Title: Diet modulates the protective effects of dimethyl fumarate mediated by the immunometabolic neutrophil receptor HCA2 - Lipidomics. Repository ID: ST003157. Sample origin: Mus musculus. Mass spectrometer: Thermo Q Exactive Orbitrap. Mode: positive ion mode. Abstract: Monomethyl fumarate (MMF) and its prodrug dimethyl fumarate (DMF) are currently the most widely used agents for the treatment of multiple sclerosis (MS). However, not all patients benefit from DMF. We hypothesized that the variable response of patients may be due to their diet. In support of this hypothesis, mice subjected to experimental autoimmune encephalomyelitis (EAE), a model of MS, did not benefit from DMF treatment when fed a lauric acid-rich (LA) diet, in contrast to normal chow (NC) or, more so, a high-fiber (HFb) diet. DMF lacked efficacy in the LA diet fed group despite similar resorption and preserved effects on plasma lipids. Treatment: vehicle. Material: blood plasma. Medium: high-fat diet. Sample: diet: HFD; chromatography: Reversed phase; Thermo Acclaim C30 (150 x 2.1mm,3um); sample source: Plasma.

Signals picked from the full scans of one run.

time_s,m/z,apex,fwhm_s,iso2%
1253,999.757,1.1e6,11,-
1256,837.772,4.7e6,14,-
1256,810.753,4.5e6,14,-
1256,909.791,4.4e6,14,-
1256,867.740,4.3e6,11,-
1256,653.550,3.9e6,14,-
1256,367.335,3.2e6,14,-
1256,967.847,1.4e6,19,-
1256,1054.877,1.2e6,27,-
1259,983.802,7.7e6,14,-
1259,381.351,7.6e6,14,-
1259,893.757,7.1e6,11,-
1259,919.771,2.2e6,19,-
1259,912.873,1.4e6,11,-
1259,591.533,1.3e6,19,-
1259,537.487,1.1e6,17,-
1259,993.859,8.3e5,17,-
1262,1004.861,7.6e6,17,-
1262,1065.934,4.8e6,14,30
1262,858.791,2.8e6,13,-
1262,1629.355,2.1e6,11,-
1262,561.524,1.3e6,14,-
1262,565.518,6.6e5,17,-
1264,1576.395,9.0e6,8,-
1264,1604.356,6.8e6,11,-
1264,1552.325,6.2e6,11,94
1264,917.829,6.2e6,26,30
1264,940.829,4.0e6,19,-
1264,1030.875,2.6e6,22,-
1264,632.633,2.3e6,19,-
1264,1631.371,1.2e6,11,-
1267,629.550,9.4e6,11,-
1267,1766.536,9.0e6,8,-
1267,1792.553,5.6e6,8,-
1267,877.716,5.2e6,11,-
1267,885.791,4.4e6,14,-
1267,859.772,4.4e6,8,-
1267,1743.530,4.2e6,14,-
1267,949.746,3.6e6,14,-
1267,631.565,3.4e6,11,-
1267,943.842,3.0e6,19,-
1267,944.843,2.9e6,11,-
1267,1818.561,1.5e6,17,-
1267,1056.890,1.0e6,14,-
1270,981.867,9.9e6,13,-
1270,1079.944,8.3e6,14,-
1270,960.802,2.9e6,11,-
1270,1053.929,2.8e6,26,-
1273,2010.774,7.0e6,11,-
1273,891.819,4.2e6,29,-
1275,273.257,8.7e6,15,-
1275,690.538,8.0e6,12,-
1275,257.226,7.4e6,15,-
1275,864.798,4.9e6,18,-
1275,369.320,4.4e6,15,-
1275,299.273,3.6e6,18,-
1275,2044.751,3.5e6,15,-
1275,369.389,3.3e6,31,-
1275,261.257,3.1e6,12,-
1275,327.303,3.0e6,28,-
1275,690.504,2.3e6,9,-
1275,838.785,2.0e6,20,-
1275,255.210,2.0e6,25,-
1278,1351.204,8.1e6,15,-
1278,340.796,7.6e6,9,-
1278,259.242,7.6e6,18,-
1278,2709.370,7.4e6,9,79
1278,313.288,7.2e6,15,-
1278,341.047,7.1e6,9,-
1278,1363.428,5.1e6,9,-
1278,1362.981,4.4e6,9,-
1278,285.257,3.6e6,15,-
1278,301.288,2.4e6,18,-
1278,2713.328,2.2e6,12,-
1278,271.241,2.1e6,12,-
1278,293.206,1.2e6,9,-
1278,341.548,1.1e6,9,-
1280,916.829,5.0e6,20,-
1280,861.811,2.1e6,10,-
1282,695.510,2.2e6,12,-
1282,742.647,2.0e6,10,-
1282,942.846,1.7e6,31,-
1282,1007.881,1.4e6,29,-
1285,699.606,9.1e6,10,-
1285,935.804,8.7e6,13,-
1285,579.534,5.4e6,8,-
1285,886.822,3.7e6,10,-
1285,663.453,1.4e6,158,-
1287,305.247,9.5e6,13,-
1287,677.614,5.3e6,8,-
1287,983.880,2.4e6,21,-
1287,372.371,2.0e6,8,-
1290,2587.358,5.2e6,8,-
1290,1987.779,4.4e6,10,-
1290,1274.165,4.1e6,8,-
1290,2015.809,2.1e6,13,-
1290,2562.342,1.4e6,10,-
1290,730.649,1.3e6,10,-
1290,341.319,1.2e6,22,-
1290,399.389,1.1e6,21,-
1290,369.161,9.3e5,25,-
1293,2612.371,9.3e6,10,-
1293,328.796,6.8e6,13,-
1293,892.831,2.9e6,18,-
1293,918.847,2.8e6,16,-
1293,738.698,1.4e6,10,-
1293,386.377,1.3e6,25,-
1293,687.546,7.4e5,15,-
1295,2617.340,3.3e6,13,-
1295,829.798,7.1e5,29,-
1295,2003.815,6.9e5,18,-
1298,723.604,9.4e6,15,15
1298,1977.800,7.0e6,16,-
1298,1995.759,3.0e6,18,-
1298,537.523,2.8e6,18,-
1298,836.804,2.5e6,11,-
1298,563.539,2.5e6,25,-
1298,944.861,2.1e6,13,-
1298,1268.132,2.1e6,15,-
1298,866.816,1.1e6,16,-
1298,970.878,9.6e5,24,-
1298,841.760,8.3e5,11,-
1300,862.822,9.5e6,11,-
1300,685.589,9.3e6,11,-
1300,888.838,7.4e6,18,-
1300,589.555,4.8e6,18,-
1300,1953.797,4.3e6,11,-
1300,744.665,3.4e6,11,-
1300,867.778,2.9e6,11,-
1300,2621.338,2.7e6,15,-
1300,893.793,2.4e6,11,-
1300,566.558,2.4e6,11,-
1300,1393.251,1.2e6,11,-
1300,1374.194,9.3e5,24,-
1300,875.790,9.3e5,14,-
1300,381.351,9.3e5,17,-
1300,601.518,6.9e5,27,-
1303,1348.184,8.0e6,11,-
1303,914.853,6.3e6,19,-
1303,984.895,5.0e6,14,-
1303,1357.243,4.0e6,11,-
1303,938.856,3.9e6,16,-
1303,937.818,2.6e6,11,-
1303,1993.833,2.6e6,13,-
1303,964.873,2.4e6,13,-
1303,654.619,2.3e6,11,-
1303,963.835,1.9e6,11,-
1303,1045.966,1.7e6,14,-
1303,1008.896,1.6e6,11,-
1303,898.831,8.9e5,11,-
1303,961.889,8.3e5,11,-
1303,900.802,7.4e5,31,-
1303,715.620,5.2e5,11,-
1306,1279.199,9.1e6,11,-
1306,695.653,9.1e6,11,-
1306,880.832,8.1e6,14,-
1306,940.869,4.8e6,19,-
1306,1371.258,3.3e6,19,-
1306,966.884,2.8e6,22,-
1306,1311.179,2.5e6,11,-
1306,945.822,1.5e6,17,-
1306,1081.959,1.4e6,22,-
1306,876.839,1.1e6,17,-
1306,971.840,8.9e5,19,-
1309,992.900,2.0e6,11,-
1309,920.864,1.9e6,11,-
1309,946.880,1.8e6,14,-
1309,972.895,1.7e6,14,-
1309,859.830,1.7e6,8,-
1309,663.609,1.6e6,11,-
1312,674.671,9.4e6,11,-
1312,591.571,4.8e6,14,-
1312,942.884,4.1e6,23,-
1312,1968.818,4.1e6,11,-
1312,1025.989,2.0e6,11,-
1312,832.812,1.9e6,11,-
1312,658.651,1.6e6,11,-
1312,894.849,1.4e6,14,-
1312,644.605,1.4e6,14,-
1312,1995.846,1.1e6,19,-
1312,1360.264,9.2e5,19,-
1312,664.457,7.4e5,31,-
1312,900.845,7.3e5,28,-
1312,549.542,5.4e5,23,-
1314,565.555,6.3e6,14,-
1314,864.837,5.7e6,11,-
1314,287.273,5.5e6,17,-
1314,737.695,4.8e6,14,20
1314,273.257,4.0e6,14,-
1314,257.226,3.7e6,14,-
1314,313.288,3.3e6,14,-
1314,259.242,2.9e6,14,-
1314,921.824,1.7e6,16,-
1314,869.793,1.3e6,11,-
1314,575.503,1.1e6,27,-
1314,338.342,4.8e5,44,-
1317,890.853,9.5e6,14,-
1317,1299.255,8.7e6,11,-
1317,746.680,8.6e6,11,14
1317,993.937,8.0e6,11,-
1317,2570.410,5.9e6,8,-
1317,617.586,4.3e6,14,-
1317,895.809,3.0e6,13,-
1317,2607.426,1.7e6,14,-
1317,1942.801,1.5e6,22,-
1317,1012.926,1.1e6,14,-
1317,745.761,4.1e5,28,-
1320,1334.247,9.3e6,19,18
1320,383.366,8.6e6,14,-
1320,1929.794,8.1e6,11,-
1320,647.574,6.8e6,11,-
1320,682.643,4.5e6,33,-
1320,986.911,4.4e6,14,-
1320,960.894,4.1e6,20,-
1320,934.879,3.7e6,14,-
1320,2574.360,3.0e6,11,-
1320,751.636,2.4e6,11,-
1320,1338.204,1.9e6,11,-
1320,968.844,1.5e6,11,-
1320,2581.401,1.5e6,11,-
1320,1916.790,1.4e6,25,-
1320,1965.877,1.3e6,14,-
1320,688.605,1.0e6,11,-
1322,1906.806,7.1e6,9,36
1322,1312.190,4.1e6,12,52
1322,1936.767,3.6e6,9,109
1322,968.901,3.0e6,14,-
1322,1910.755,3.0e6,9,101
1322,909.867,2.1e6,20,-
1322,1962.776,1.6e6,9,97
1322,1290.208,1.5e6,14,-
1322,656.634,1.4e6,12,-
1322,1961.852,1.0e6,12,-
1322,878.854,1.0e6,11,-
1322,930.884,9.4e5,11,-
1322,1987.865,4.3e5,12,-
1325,1195.126,4.0e6,9,40
1325,645.619,3.9e6,17,-
1325,1286.177,3.6e6,12,54
1325,860.844,2.4e6,14,-
1325,1952.788,2.2e6,9,-
1325,834.828,1.7e6,9,-
1325,948.897,1.7e6,14,-
1325,886.861,1.6e6,12,-
1325,1927.771,1.2e6,12,-
1325,974.912,1.2e6,14,-
1325,904.870,1.2e6,12,-
1325,1296.162,1.1e6,12,-
1325,973.856,8.9e5,20,-
1325,947.840,8.2e5,28,-
1325,909.825,5.6e5,12,-
1325,697.671,5.5e5,19,-
1325,1000.929,5.4e5,12,-
1325,866.804,5.0e5,12,-
1328,944.902,8.6e6,14,-
1328,695.575,4.2e6,32,-
1328,970.916,3.8e6,14,-
1328,994.920,1.6e6,9,-
1328,975.872,1.3e6,14,-
1328,922.879,1.2e6,25,-
1328,1322.173,1.1e6,14,-
1328,901.859,7.4e5,20,-
1328,999.872,5.8e5,17,-
1328,578.523,4.3e5,12,-
1328,1310.174,4.1e5,17,-
1331,593.588,9.9e6,12,11
1331,918.887,9.5e6,14,-
1331,897.827,7.1e6,12,19
1331,923.842,6.2e6,22,23
1331,866.856,5.1e6,11,-
1331,949.858,4.0e6,12,-
1331,848.845,8.0e5,11,-
1331,927.876,7.9e5,12,-
1331,944.848,6.6e5,17,-
1331,579.536,4.3e5,11,-
1331,900.876,3.7e5,11,-
1331,552.508,2.9e5,11,-
1331,1550.437,2.8e5,11,-
1331,719.576,2.4e5,22,-
1331,982.921,2.2e5,13,-
1331,907.778,2.2e5,52,-
1331,905.834,2.1e5,13,-
1334,871.811,4.7e6,11,-
1334,701.622,1.1e6,13,-
1334,1352.219,9.4e5,19,-
1334,874.860,6.5e5,11,-
1334,993.885,4.9e5,11,-
1334,853.801,4.6e5,11,-
1334,879.817,3.7e5,11,-
1334,2005.833,2.7e5,13,-
1337,1354.238,2.0e6,11,50
1337,962.913,1.9e6,16,-
1337,988.928,1.6e6,20,-
1337,1978.807,9.3e5,25,-
1337,1014.944,8.4e5,20,-
1337,967.870,5.0e5,11,-
1337,941.855,3.6e5,14,-
1337,822.829,3.4e5,11,-
1337,963.873,2.2e5,11,-
1339,1975.885,9.5e6,8,97
1339,670.651,5.4e6,11,-
1339,1306.244,5.2e6,8,-
1339,675.606,3.0e6,13,11
1339,1350.287,2.2e6,14,19
1339,936.898,1.5e6,14,21
1339,1974.877,1.4e6,11,-
1339,906.887,1.1e6,14,-
1339,1948.862,1.1e6,11,-
1339,1344.246,1.1e6,13,-
1339,1954.811,1.0e6,22,-
1339,1348.192,9.4e5,18,60
1339,996.931,9.2e5,25,-
1339,607.604,8.7e5,13,-
1339,2006.848,7.2e5,14,103
1339,911.843,6.9e5,11,-
1339,932.903,6.8e5,16,-
1339,958.919,5.7e5,14,-
1339,634.621,2.5e5,11,-
1339,717.638,2.0e5,10,-
1342,1263.191,9.3e6,10,50
1342,673.651,1.7e6,13,-
1342,862.861,1.0e6,13,19
1342,1268.146,9.6e5,10,46
1342,888.877,8.5e5,13,-
1342,976.930,6.3e5,13,-
1342,880.871,6.2e5,10,-
1342,885.827,5.2e5,10,-
1342,867.816,4.7e5,21,-
1342,1001.888,3.6e5,21,-
1342,893.832,3.5e5,13,-
1342,1002.946,3.4e5,15,-
1342,914.894,3.2e5,10,-
1342,2001.796,3.2e5,10,-
1342,946.862,2.9e5,18,-
1342,1994.851,2.7e5,16,-
1345,946.920,4.8e6,13,23
1345,647.636,4.0e6,12,-
1345,951.876,3.0e6,15,24
1345,972.935,2.3e6,16,-
1345,950.914,6.8e5,13,18
1345,929.889,5.0e5,18,-
1345,920.849,4.7e5,19,-
1345,836.846,4.3e5,12,-
1345,841.801,2.8e5,9,-
1345,563.578,2.7e5,24,-
1345,1578.475,2.2e5,17,-
1345,955.909,1.9e5,12,-
1347,920.905,5.4e6,11,21
1347,925.860,4.6e6,11,21
1347,977.891,1.2e6,13,-
1347,675.667,5.4e5,12,-
1349,621.621,3.6e6,9,-
1349,894.891,2.3e6,11,20
1349,1016.963,3.8e5,15,-
1349,876.878,2.7e5,11,-
1351,899.846,2.6e6,11,-
1351,650.657,3.5e5,13,-
1353,990.948,5.4e5,10,-
1353,972.883,3.1e5,8,26
1353,960.939,2.6e5,15,-
1353,1095.013,2.4e5,8,-
1353,651.612,2.2e5,8,-
1354,964.933,5.5e5,11,21
1356,939.878,4.1e5,11,23
1356,934.923,3.9e5,11,25
1359,1331.260,3.0e6,9,52
1359,1336.213,7.2e5,9,58
1359,913.863,2.8e5,9,24
1359,635.638,2.2e5,12,-
1359,908.907,2.1e5,9,35
1362,979.909,7.8e5,13,26
1362,316.188,4.4e5,878,-
1362,890.897,2.2e5,13,28
1363,974.954,9.6e5,13,26
1363,1000.969,2.7e5,17,-
1365,675.669,7.0e5,10,-
1365,948.883,2.2e5,12,-
1366,953.893,1.5e6,9,21
1366,948.938,1.5e6,9,24
1367,1097.028,2.0e5,10,31
1369,927.877,9.4e5,9,20
1369,649.654,9.3e5,9,10
1369,922.923,8.4e5,8,21
1369,1071.012,2.0e5,11,29
1372,992.965,2.2e5,11,26
1374,872.776,2.2e5,79,-
1377,1399.323,4.1e5,8,61
1385,981.925,3.2e5,10,25
1385,976.970,3.1e5,10,25
1386,1125.060,2.2e5,10,34
1388,950.955,2.2e5,9,-
1388,677.687,2.1e5,10,-
1389,955.908,2.5e5,9,22
1392,1020.996,2.7e5,10,23
1522,1501.421,4.0e5,11,63
1522,1506.374,2.0e5,11,72
1552,695.575,1.5e6,9,13
1552,671.575,3.6e5,11,-
1552,874.787,2.9e5,9,-
1555,1529.451,3.2e5,11,72
